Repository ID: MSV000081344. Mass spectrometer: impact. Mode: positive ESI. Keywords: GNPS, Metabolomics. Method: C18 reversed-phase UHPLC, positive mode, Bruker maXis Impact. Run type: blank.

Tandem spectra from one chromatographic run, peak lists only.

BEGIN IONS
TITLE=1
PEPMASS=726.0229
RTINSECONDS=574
117.092 100
157.105 17
175.133 31
186.127 28
215.145 19
233.174 24
371.242 20
END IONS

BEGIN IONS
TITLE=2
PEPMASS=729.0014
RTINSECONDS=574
117.091 15
175.135 7
186.126 5
389.250 5
727.488 15
729.000 100
END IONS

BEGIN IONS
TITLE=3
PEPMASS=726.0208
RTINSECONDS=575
117.091 44
175.135 100
186.125 35
233.180 80
371.238 29
END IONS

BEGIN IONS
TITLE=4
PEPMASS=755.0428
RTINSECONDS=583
117.091 100
175.135 90
186.123 40
215.148 64
389.255 46
END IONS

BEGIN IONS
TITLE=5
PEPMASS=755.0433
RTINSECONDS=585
117.091 100
175.133 74
233.174 70
244.167 23
284.814 25
291.217 28
313.205 30
END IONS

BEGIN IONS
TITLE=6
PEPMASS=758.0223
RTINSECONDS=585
117.090 9
175.134 7
186.124 6
233.174 5
429.284 3
447.302 5
487.320 5
679.445 3
756.512 11
758.019 100
END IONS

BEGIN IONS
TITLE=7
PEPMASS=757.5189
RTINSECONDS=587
117.092 11
175.134 10
184.075 3
186.123 3
233.176 4
389.253 5
603.400 2
757.519 100
END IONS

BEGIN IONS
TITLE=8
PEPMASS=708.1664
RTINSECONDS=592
223.066 21
224.065 16
225.059 18
226.062 13
227.041 8
285.013 14
287.008 13
299.062 16
300.067 19
301.058 20
355.071 23
356.073 37
357.070 51
358.067 40
359.029 18
359.068 9
360.031 20
361.027 21
362.029 17
371.099 13
372.098 12
373.101 10
374.102 9
430.093 14
431.091 8
432.089 18
706.473 10
708.169 100
END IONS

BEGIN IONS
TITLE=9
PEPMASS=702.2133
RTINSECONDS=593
73.046 8
91.057 8
149.045 8
167.055 13
223.065 53
224.064 11
225.044 27
281.051 11
285.010 30
286.010 11
297.082 8
299.063 62
300.061 21
301.061 10
341.020 8
355.070 100
356.072 28
357.069 22
359.030 39
360.032 13
361.029 11
371.101 26
372.100 9
373.094 8
429.088 15
430.093 7
431.085 6
445.120 7
END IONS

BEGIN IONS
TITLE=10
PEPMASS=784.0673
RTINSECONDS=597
117.090 100
157.102 19
175.134 97
186.125 35
233.174 51
389.252 18
END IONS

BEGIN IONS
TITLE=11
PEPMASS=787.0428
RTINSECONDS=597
117.092 13
157.104 4
175.134 5
186.123 4
190.902 3
233.172 4
284.815 6
429.290 3
785.532 9
787.042 100
END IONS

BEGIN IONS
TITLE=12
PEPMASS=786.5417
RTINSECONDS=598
81.030 4
117.091 8
175.133 12
186.125 4
215.148 3
233.177 6
284.817 3
783.883 2
784.211 3
786.541 100
END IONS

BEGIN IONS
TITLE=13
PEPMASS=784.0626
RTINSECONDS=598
117.092 77
157.102 25
175.135 100
186.127 33
215.147 22
233.176 53
291.218 36
313.201 22
389.253 24
END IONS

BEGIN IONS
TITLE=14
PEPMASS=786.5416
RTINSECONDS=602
117.092 10
157.103 4
175.134 7
215.143 4
313.200 4
389.250 5
561.365 5
737.499 4
783.865 4
786.541 100
END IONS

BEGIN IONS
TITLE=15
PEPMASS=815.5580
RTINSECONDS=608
117.092 12
157.124 3
175.134 18
215.146 3
233.176 8
487.321 3
815.563 100
END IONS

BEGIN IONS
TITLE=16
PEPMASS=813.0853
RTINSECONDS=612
117.090 100
157.116 26
175.133 82
186.125 49
215.145 67
233.176 68
234.181 34
END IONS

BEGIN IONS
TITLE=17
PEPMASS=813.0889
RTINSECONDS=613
117.092 100
157.106 17
175.134 65
176.136 19
186.124 21
233.174 32
284.812 17
291.217 14
429.286 16
END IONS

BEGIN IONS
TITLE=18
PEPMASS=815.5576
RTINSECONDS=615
115.077 4
117.093 5
118.097 4
175.135 6
177.118 4
233.180 5
291.212 3
815.562 100
END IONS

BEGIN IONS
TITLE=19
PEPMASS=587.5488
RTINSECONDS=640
587.423 3
587.549 100
END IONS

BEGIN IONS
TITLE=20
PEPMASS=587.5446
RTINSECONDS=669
80.947 3
90.977 3
107.967 3
184.888 3
190.902 3
587.548 100
END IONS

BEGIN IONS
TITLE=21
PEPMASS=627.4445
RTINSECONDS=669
90.976 43
107.966 48
117.091 51
158.964 100
175.133 33
186.126 41
299.062 67
300.061 33
355.070 81
371.100 43
429.277 31
624.037 39
END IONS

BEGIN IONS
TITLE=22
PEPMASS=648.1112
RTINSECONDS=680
90.977 8
107.967 5
117.090 16
158.967 11
175.955 6
186.127 6
243.940 6
648.109 100
END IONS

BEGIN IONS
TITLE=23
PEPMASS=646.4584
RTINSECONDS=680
90.976 31
107.968 25
117.093 100
158.967 59
175.134 54
175.952 28
186.123 38
226.952 45
233.172 43
447.292 35
END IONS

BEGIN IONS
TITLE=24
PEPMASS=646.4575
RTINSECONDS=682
107.964 60
117.090 100
158.961 72
175.130 54
186.120 55
226.950 73
284.813 48
313.191 50
END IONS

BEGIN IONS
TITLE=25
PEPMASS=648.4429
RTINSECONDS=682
107.964 5
117.090 11
175.132 9
175.953 4
243.940 5
371.249 4
646.928 6
648.443 100
END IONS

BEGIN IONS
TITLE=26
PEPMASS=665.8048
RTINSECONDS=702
90.977 28
117.091 27
158.964 100
175.135 15
175.954 13
184.893 14
186.123 16
226.952 71
362.928 18
380.249 10
447.301 11
651.765 11
663.440 10
END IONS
